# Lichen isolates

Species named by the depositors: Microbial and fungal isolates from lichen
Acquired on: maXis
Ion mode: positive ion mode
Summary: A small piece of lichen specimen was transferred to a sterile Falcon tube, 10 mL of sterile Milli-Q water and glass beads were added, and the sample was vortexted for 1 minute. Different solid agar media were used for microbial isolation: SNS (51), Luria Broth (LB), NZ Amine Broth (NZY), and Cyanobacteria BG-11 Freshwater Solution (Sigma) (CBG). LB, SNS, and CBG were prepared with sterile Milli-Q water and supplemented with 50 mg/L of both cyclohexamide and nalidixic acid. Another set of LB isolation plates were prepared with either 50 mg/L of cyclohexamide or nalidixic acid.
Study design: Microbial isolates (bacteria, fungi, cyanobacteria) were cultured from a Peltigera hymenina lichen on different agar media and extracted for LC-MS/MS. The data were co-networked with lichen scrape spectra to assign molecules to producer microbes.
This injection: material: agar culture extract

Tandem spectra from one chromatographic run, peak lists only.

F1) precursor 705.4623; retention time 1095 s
strong (>30%): 125.133 171.160 175.133 282.262 299.257 332.203 421.163 482.259 523.980 563.498 578.479 640.970 649.758 700.724

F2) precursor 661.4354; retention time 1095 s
strong (>30%): 226.952 277.129 285.346 343.202 356.928 421.894 455.311 496.250 594.472 627.606 628.414 643.355 657.416 658.639

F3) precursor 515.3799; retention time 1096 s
strong (>30%): 44.990 129.984 149.046 184.879 229.059 281.050 287.104 299.054 326.853 387.774 400.816 415.042 417.032 501.225

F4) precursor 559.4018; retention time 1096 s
strong (>30%): 173.078 177.053 236.055 258.961 280.909 294.152 301.223 301.900 303.951 406.370 415.188 496.317 557.083 557.428

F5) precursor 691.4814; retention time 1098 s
strong (>30%): 193.159 217.099 224.137 239.071 337.160 343.235 380.235 394.402 421.229 441.289 499.039 561.874 689.451 689.520

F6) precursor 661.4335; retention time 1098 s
strong (>30%): 130.927 219.096 262.926 304.204 315.107 351.164 352.949 550.776 579.145 594.521 601.472 623.539 645.635 658.361

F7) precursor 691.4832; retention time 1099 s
strong (>30%): 214.142 386.187 402.946 473.972 555.789 559.197 568.849 587.026 604.467 614.535 687.451 688.515 689.518 689.571

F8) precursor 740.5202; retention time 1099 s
strong (>30%): 300.059 736.519 737.518 738.477 738.939
medium (5-30%): 261.182 281.075 287.077 337.137 348.060 461.201 503.101 603.571 714.708

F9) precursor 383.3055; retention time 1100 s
strong (>30%): 94.035 129.927 214.975 254.045 256.864 287.128 296.306 307.253 352.183 363.262 363.334 365.279 381.232 381.259

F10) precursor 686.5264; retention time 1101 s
strong (>30%): 669.494 670.501 686.536
medium (5-30%): 129.985 135.003 247.120 265.157 359.255 386.176 441.307 449.882 455.124 684.392 684.934

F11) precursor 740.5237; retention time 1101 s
strong (>30%): 738.960 740.533
medium (5-30%): 193.073 320.219 348.725 429.087 442.290 461.216 577.474 589.914 604.531 736.534 737.522 738.466

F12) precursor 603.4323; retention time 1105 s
strong (>30%): 173.082 236.983 239.748 299.777 322.166 351.242 375.275 442.307 469.667 571.540 583.493 590.959 599.511 601.452

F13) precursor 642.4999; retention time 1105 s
strong (>30%): 577.476 640.442 642.508
medium (5-30%): 133.091 217.099 234.187 319.909 344.324 435.348 514.144 554.824 578.466 592.489 639.947

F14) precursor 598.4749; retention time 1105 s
strong (>30%): 581.462 582.476 596.590 598.482
medium (5-30%): 111.127 133.083 287.145 313.332 371.226 385.183 385.233 414.333 512.453 541.441

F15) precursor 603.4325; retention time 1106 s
strong (>30%): 173.077 449.161 463.840 600.498 601.464
medium (5-30%): 166.194 295.218 457.305 487.885 506.219 598.376 600.600 601.149

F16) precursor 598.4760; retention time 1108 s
strong (>30%): 81.981 173.071 177.125 205.100 217.121 218.166 246.145 318.278 374.258 401.310 441.292 581.467 582.465 596.411

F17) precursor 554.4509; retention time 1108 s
strong (>30%): 70.093 134.084 270.283 320.020 327.194 406.234 439.874 443.300 470.181 499.328 537.439 538.438 538.485 554.456

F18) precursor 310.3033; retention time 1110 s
strong (>30%): 64.077 170.191 212.198 212.231 248.204 259.061 268.301 269.307 297.033
medium (5-30%): 84.951 184.168 188.198 251.082 307.058

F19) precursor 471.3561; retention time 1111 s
strong (>30%): 117.960 241.137 304.683 324.030 341.758 352.942 365.686 402.966 419.979 435.323 437.794 469.298 469.327 469.381

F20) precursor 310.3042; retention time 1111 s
strong (>30%): 268.299
medium (5-30%): 54.059 145.104 195.952 198.216 212.200 240.229 241.242 254.250 269.301 278.200 303.743 308.154 308.192

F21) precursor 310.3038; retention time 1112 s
strong (>30%): 268.297
medium (5-30%): 80.048 89.115 158.049 184.166 198.181 214.842 227.036 240.229 254.244 269.303 284.023 300.294 308.166

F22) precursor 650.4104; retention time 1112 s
strong (>30%): 319.197 339.290 343.121 391.337 579.466 632.216 647.066 647.429 647.937 648.444
medium (5-30%): 337.135 340.365 383.318 647.208

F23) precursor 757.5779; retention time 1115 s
strong (>30%): 339.285
medium (5-30%): 120.966 126.145 216.927 328.192 334.231 340.283 383.315 441.297 443.287 617.539 713.385 755.640 757.586

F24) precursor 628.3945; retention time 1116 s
strong (>30%): 241.177 311.144 314.189 339.288 375.205 383.295 437.273 481.141 616.446 618.449 625.274 625.488 625.637 626.435

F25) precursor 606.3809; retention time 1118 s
strong (>30%): 173.078 267.121 603.414 603.930
medium (5-30%): 144.073 150.139 197.986 333.725 441.382 504.420 508.539 560.200 569.362 604.426

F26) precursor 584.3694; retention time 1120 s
strong (>30%): 584.374
medium (5-30%): 127.144 223.095 241.245 254.141 265.163 352.213 366.101 481.268 542.431 555.213 574.394 574.890 582.371

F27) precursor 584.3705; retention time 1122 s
strong (>30%): 584.379
medium (5-30%): 344.264 371.164 574.906 582.395
weak (<5%): 226.946 232.130 265.163 313.061 314.231 381.267 461.780 565.530 569.509

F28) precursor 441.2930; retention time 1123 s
strong (>30%): 147.075 164.158 265.969 286.885 295.748 321.785 396.988 401.267 423.298 425.361 438.243 438.394 439.174 439.391

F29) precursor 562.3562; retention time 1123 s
strong (>30%): 166.842 197.130 269.283 490.363 539.258 559.385 559.507 559.909 560.384 560.527
medium (5-30%): 123.119 332.291 366.780 393.920

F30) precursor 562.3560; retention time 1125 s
strong (>30%): 133.088 135.114 199.121 241.073 366.757 450.766 545.534 551.875 552.382 559.378 559.526 559.887 560.387 560.439

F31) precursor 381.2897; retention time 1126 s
strong (>30%): 381.295
medium (5-30%): 167.065 181.091 215.105 229.994 230.293 251.240 261.182 279.290 280.239 284.295 299.105 340.035 340.729

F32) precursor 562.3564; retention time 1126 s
strong (>30%): 109.105 144.073 236.805 289.758 385.172 397.150 459.376 551.376 559.136 559.387 559.888 560.387
medium (5-30%): 373.261 515.423

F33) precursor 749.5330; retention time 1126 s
strong (>30%): 709.375 710.380 711.380
medium (5-30%): 215.143 217.105 219.102 233.171 292.162 302.204 320.860 328.716 709.165 712.379 747.586

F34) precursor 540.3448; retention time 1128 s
strong (>30%): 540.351
medium (5-30%): 133.088 134.982 181.946 261.121 282.284 298.159 321.139 322.234 349.179 441.299 457.309 537.600 538.476

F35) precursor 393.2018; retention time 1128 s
strong (>30%): 393.206
medium (5-30%): 75.970 122.885 127.171 134.093 226.943 287.233 299.274 319.180 357.338 387.406 391.286

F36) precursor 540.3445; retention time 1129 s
strong (>30%): 120.971 146.084 217.101 253.127 282.131 282.281 299.891 322.234 366.772 417.235 529.849 537.507 537.869 538.371

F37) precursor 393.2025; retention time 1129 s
strong (>30%): 393.207
medium (5-30%): 149.019 150.019 151.094 170.993 224.142 257.065 265.968 283.350 289.132 294.227 326.960 373.200 390.267

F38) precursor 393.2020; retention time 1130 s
strong (>30%): 393.206
medium (5-30%): 120.991 129.984 135.040 200.007 221.110 224.142 237.127 237.185 252.877 260.064 315.171 391.187 391.219

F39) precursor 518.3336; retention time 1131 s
strong (>30%): 132.045 184.894 261.176 305.174 315.157 322.238 421.237 474.975 508.367 515.373 515.757 516.351 516.445 516.476

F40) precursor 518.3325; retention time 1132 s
strong (>30%): 518.340
medium (5-30%): 173.069 177.111 183.208 195.927 196.122 221.172 257.132 453.215 470.349 507.347 515.356 516.227 516.375

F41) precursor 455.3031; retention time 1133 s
strong (>30%): 118.040 175.148 185.074 244.269 325.896 371.151 378.300 408.885 409.819 416.113 445.279 452.296 452.791 453.247

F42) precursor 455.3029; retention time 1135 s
strong (>30%): 169.078 173.077 174.999 175.020 265.952 294.732 315.154 340.787 356.807 389.783 407.213 438.407 444.759 453.411

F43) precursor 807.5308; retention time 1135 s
strong (>30%): 807.540
medium (5-30%): 165.157 215.137 217.108 253.044 337.218 349.272 469.287 469.930 553.344 686.639 716.593 804.585 805.768

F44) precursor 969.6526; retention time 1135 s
strong (>30%): 186.020 211.095 245.917 253.950 272.979 441.290 480.264 494.518 518.359 670.509 785.467 832.558 865.053 967.838

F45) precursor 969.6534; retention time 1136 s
strong (>30%): 969.668
medium (5-30%): 167.063 229.038 250.181 413.264 413.503 416.970 441.290 487.906 664.354 708.825 714.022 918.741 965.834

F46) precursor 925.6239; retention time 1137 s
strong (>30%): 922.015 923.006 925.637
medium (5-30%): 236.986 292.015 325.146 329.152 415.303 565.981 788.471 910.146 921.818 923.579 924.030

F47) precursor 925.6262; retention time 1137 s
strong (>30%): 922.009 923.009
medium (5-30%): 186.028 234.199 321.934 353.073 415.326 447.277 455.305 572.406 702.607 789.994 842.344 924.009

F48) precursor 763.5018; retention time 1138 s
strong (>30%): 224.139 249.143 335.214 397.289 415.311 416.306 455.306 496.312 534.967 539.243 570.137 613.451 743.601 757.133

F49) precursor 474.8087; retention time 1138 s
strong (>30%): 232.133 305.981 463.337 474.814
medium (5-30%): 133.086 174.081 177.114 315.156 351.709 362.219 401.238 422.369 431.094 439.298

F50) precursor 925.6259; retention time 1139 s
strong (>30%): 922.010 923.017
medium (5-30%): 111.115 179.112 214.123 261.126 380.254 677.983 789.986 837.592 855.731 921.652 923.845 924.026

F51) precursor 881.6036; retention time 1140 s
strong (>30%): 158.962 217.103 309.280 328.918 330.928 360.245 365.207 380.173 418.260 453.292 454.534 455.317 609.091 879.583

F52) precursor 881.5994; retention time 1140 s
strong (>30%): 217.103 881.612
medium (5-30%): 107.967 210.992 249.976 349.172 373.939 422.120 455.310 572.488 620.422 767.709 814.954 839.518

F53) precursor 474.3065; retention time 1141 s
strong (>30%): 114.964 153.026 288.253 299.216 463.335 471.324 472.315 472.347
medium (5-30%): 199.102 309.133 339.980 381.365 393.218 471.429

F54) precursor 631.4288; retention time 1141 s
strong (>30%): 139.071 155.960 199.108 208.033 215.079 225.045 297.092 310.149 355.070 371.102 372.100 373.101 611.521 629.398

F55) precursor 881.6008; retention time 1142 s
strong (>30%): 115.965 217.105 218.118 294.193 321.181 340.229 455.308 516.847 577.493 715.864 877.656 879.632
medium (5-30%): 456.314 465.385

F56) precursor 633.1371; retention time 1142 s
strong (>30%): 631.435
medium (5-30%): 150.041 172.109 173.068 207.792 259.994 281.063 300.870 305.163 357.061 371.150 390.424 441.320 629.495

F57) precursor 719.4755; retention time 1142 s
strong (>30%): 253.773 279.197 304.274 363.091 468.310 491.297 492.074 526.448 629.388 663.473 664.480 668.804 699.703 717.572

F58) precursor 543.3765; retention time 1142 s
strong (>30%): 543.384
medium (5-30%): 130.004 178.901 249.228 362.159 374.112 433.304 449.393 455.341 512.814 518.895 540.350 541.279 541.417

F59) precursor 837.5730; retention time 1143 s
strong (>30%): 50.074 173.078 225.052 801.069 834.992 835.761
medium (5-30%): 135.965 165.164 186.118 343.132 354.690 358.325 713.374 757.150

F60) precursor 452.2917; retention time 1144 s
strong (>30%): 79.940 89.978 171.012 277.938 288.688 289.209 301.142 313.272 315.153 329.171 415.217 420.281 437.132 449.220
